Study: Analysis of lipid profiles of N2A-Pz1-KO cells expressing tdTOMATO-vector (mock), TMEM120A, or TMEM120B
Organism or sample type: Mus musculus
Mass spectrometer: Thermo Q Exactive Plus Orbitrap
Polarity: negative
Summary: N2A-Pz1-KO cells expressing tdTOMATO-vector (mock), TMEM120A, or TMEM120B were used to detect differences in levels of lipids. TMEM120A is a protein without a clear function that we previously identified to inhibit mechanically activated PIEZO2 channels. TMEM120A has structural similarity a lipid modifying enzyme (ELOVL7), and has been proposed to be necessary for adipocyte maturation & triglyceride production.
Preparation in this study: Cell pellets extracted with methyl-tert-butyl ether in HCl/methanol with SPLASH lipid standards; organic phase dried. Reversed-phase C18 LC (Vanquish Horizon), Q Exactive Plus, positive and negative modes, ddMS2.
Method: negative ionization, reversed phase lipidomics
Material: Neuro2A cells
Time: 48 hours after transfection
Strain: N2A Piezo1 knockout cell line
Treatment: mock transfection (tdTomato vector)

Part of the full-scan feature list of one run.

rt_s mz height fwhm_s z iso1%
580 678.3405 7.3e4 4 - -
580 638.3200 6.9e4 9 - -
580 228.0574 4.9e4 30 - -
580 797.4474 1.6e5 11 - -
580 648.3493 1.1e5 9 1 49
580 756.4691 9.3e4 9 - -
580 232.0488 4.9e4 9 - -
580 738.3915 4.4e4 4 - -
581 744.3684 3.3e5 14 1 41
581 1106.6518 5.1e4 3 - -
581 730.3532 4.7e4 8 - -
581 267.0133 4.4e4 10 - -
581 748.3055 4.3e4 4 - -
581 227.2016 1.7e5 11 - -
581 387.2901 6.8e4 12 - -
582 241.1445 8.0e4 19 - -
582 654.3620 5.1e4 12 - -
582 339.2537 4.6e4 3 - -
582 211.0975 8.3e4 18 - -
582 1163.6496 7.7e4 14 - -
582 471.2624 4.3e4 3 - -
583 537.3191 2.5e5 11 1 28
583 232.0488 6.3e4 7 - -
583 506.3049 5.5e4 8 - -
583 636.2827 5.2e4 12 - -
583 225.1495 4.9e4 3 - -
583 1002.6546 4.8e4 10 - -
583 201.1132 4.3e4 34 - -
583 1081.6488 1.9e5 10 - -
583 1006.6888 1.1e5 7 - -
583 798.4506 8.3e4 12 - -
583 239.1288 7.1e4 4 - -
583 228.1321 4.8e4 21 - -
584 562.3031 1.1e5 15 - -
584 576.2707 1.0e5 11 - -
584 698.4260 7.9e4 9 - -
584 435.2753 5.6e4 11 - -
584 1083.6552 5.0e4 10 - -
584 585.2999 1.5e5 22 - -
584 522.3000 1.2e5 8 - -
584 618.2889 9.7e4 10 - -
584 709.4303 9.3e4 16 1 36
584 541.2891 9.2e4 9 1 36
584 478.6228 7.4e4 6 - -
584 507.3173 6.3e4 11 - -
584 483.2616 5.4e4 5 - -
584 1049.6591 5.2e4 9 - -
584 564.2747 5.1e4 11 - -
584 377.2712 4.8e4 5 - -
585 981.5991 3.5e5 8 1 57
585 281.2487 1.6e5 20 - -
585 477.9620 1.3e5 7 - -
585 1008.6169 5.6e4 6 - -
585 552.3195 4.5e4 8 - -
585 979.5805 3.4e5 10 1 50
585 438.2707 1.6e5 15 - -
585 1061.5817 1.2e5 9 1 46
585 1003.5801 1.1e5 6 1 52
585 484.3311 9.9e4 7 - -
585 725.3072 6.3e4 19 - -
585 1164.6537 5.0e4 12 - -
586 536.2518 9.8e4 17 - -
586 565.3115 6.5e4 7 - -
586 567.3402 5.2e4 12 - -
586 229.9694 4.6e4 10 - -
586 227.1288 3.4e5 11 - -
586 278.1759 5.9e4 18 - -
586 748.3057 5.7e4 2 - -
586 267.1435 4.4e4 15 - -
587 1082.6521 9.5e4 9 - -
587 566.3078 6.3e4 8 - -
587 1007.6921 5.7e4 16 - -
587 225.1495 4.6e4 6 - -
587 960.6079 4.6e4 9 - -
587 630.3776 2.6e5 11 1 42
587 563.2714 1.7e5 13 - -
587 433.2421 1.4e5 15 1 26
587 622.3126 1.1e5 5 - -
587 255.1601 5.5e4 7 - -
587 578.2192 5.3e4 7 - -
587 482.7552 4.4e4 9 - -
588 960.6543 2.1e5 8 - -
588 651.3510 7.6e4 12 1 32
588 1143.7210 4.3e4 5 - -
589 1061.7168 9.3e4 6 1 66
589 983.6506 5.4e4 8 1 73
589 602.3458 4.5e4 10 - -
589 451.2826 1.2e5 11 - -
589 538.3509 6.7e4 11 - -
589 218.0334 4.9e4 16 - -
590 959.6509 3.5e5 8 - -
590 510.3198 2.4e5 12 1 31
590 643.3033 1.5e5 16 - -
590 466.3299 1.2e5 11 - -
590 478.6276 8.9e4 9 - -
590 568.3618 3.5e5 12 1 37
590 647.5577 1.2e5 12 - -
590 961.6575 7.2e4 7 - -
590 1021.7228 4.9e4 7 - -
590 1123.6560 4.9e4 6 1 76
591 432.2458 9.0e4 14 1 32
591 1041.6520 8.9e4 8 - -
591 526.3510 2.2e5 11 1 30
591 466.3195 8.2e4 5 - -
591 752.4743 7.5e4 14 - -
591 786.3784 6.7e4 6 - -
591 470.2549 6.0e4 17 - -
591 471.2626 5.2e4 24 - -
592 271.2278 3.3e5 11 1 22
592 553.3124 1.4e5 10 - -
592 713.4449 9.9e4 9 - -
592 648.5610 4.7e4 14 - -
592 389.2349 4.5e4 12 - -
592 623.3737 1.8e5 13 1 23
592 388.2784 9.6e4 11 - -
592 596.3563 6.3e4 11 1 43
592 1033.6866 5.4e4 7 - -
592 704.3168 5.3e4 12 - -
592 273.1859 5.1e4 6 - -
592 543.3407 4.8e4 13 - -
593 239.0596 8.7e4 5 - -
593 313.0784 6.2e4 8 - -
593 602.3821 6.9e4 11 - -
593 516.3222 5.6e4 7 - -
593 232.0489 4.9e4 13 - -
594 712.4415 2.3e5 11 - -
594 724.3039 1.6e5 18 - -
594 777.4216 1.1e5 8 - -
594 1007.6134 8.9e4 15 - -
594 451.3426 5.9e4 9 - -
594 477.9587 4.7e4 11 - -
594 277.1444 4.4e4 29 - -
594 576.3304 9.6e4 11 1 38
594 806.3079 7.2e4 18 - -
594 223.0066 4.7e4 5 - -
595 421.3171 1.1e5 10 1 32
595 610.3128 2.5e5 12 1 32
595 463.2829 1.8e5 16 - -
595 704.3743 1.4e5 15 1 35
595 310.2468 4.6e4 21 - -
596 399.3227 8.2e4 8 1 24
596 692.3169 6.4e4 13 1 59
596 983.6135 6.3e4 8 1 63
596 239.0597 1.1e5 8 - -
596 432.3695 6.9e4 12 1 27
597 387.2751 3.4e5 13 - -
597 436.2833 2.4e5 11 1 28
597 482.2538 5.7e4 12 - -
598 512.3353 2.5e5 11 1 24
598 520.3018 1.3e5 13 1 47
599 696.4098 1.8e5 11 1 31
599 466.2940 1.1e5 10 - -
599 688.3823 6.9e4 12 - -
599 464.2864 5.2e4 19 - -
599 602.3048 4.9e4 11 - -
600 985.6664 5.5e4 10 1 41
600 724.4416 4.9e4 15 - -
601 516.3092 2.8e5 11 1 27
601 740.4729 1.6e5 21 1 38
601 650.4400 4.8e4 11 1 46
602 594.3773 3.2e5 12 - -
602 212.1374 1.0e5 11 - -
602 349.2417 9.1e4 11 1 25
602 785.4481 5.3e4 9 - -
603 648.3857 2.5e5 13 1 36
603 730.3898 9.0e4 11 1 38
603 218.0335 4.6e4 6 - -
603 306.1347 4.5e4 10 - -
603 726.4572 8.7e4 10 - -
604 568.3890 1.7e5 13 - -
604 552.3665 8.0e4 13 - -
604 722.4241 4.4e4 8 - -
604 595.3808 1.0e5 13 1 20
605 640.4195 3.0e5 13 - -
605 309.2435 1.8e5 18 - -
606 641.4229 1.0e5 12 1 25
606 669.3188 5.9e4 11 - -
606 233.0453 5.2e4 15 - -
607 463.3276 3.3e5 15 - -
607 750.3216 7.9e4 13 - -
607 711.4464 4.4e4 13 - -
607 771.4325 1.6e5 11 1 47
607 825.4790 5.0e4 15 - -
608 668.3155 1.9e5 11 - -
608 375.2752 6.8e4 10 - -
608 462.2995 6.3e4 9 - -
608 389.2697 1.1e5 27 - -
609 465.3179 1.5e5 11 - -
609 464.3309 9.0e4 14 - -
609 299.0060 8.4e4 34 - -
609 403.3065 7.6e4 12 1 23
609 551.0318 6.5e4 19 - -
609 455.0135 6.2e4 21 - -
609 710.4260 6.1e4 9 1 32
610 546.3173 4.8e4 11 - -
610 423.2880 2.0e5 15 1 28
610 671.2671 1.6e5 10 1 44
610 358.2962 1.0e5 11 - -
611 580.3255 5.3e4 11 - -
611 381.2047 5.0e4 11 - -
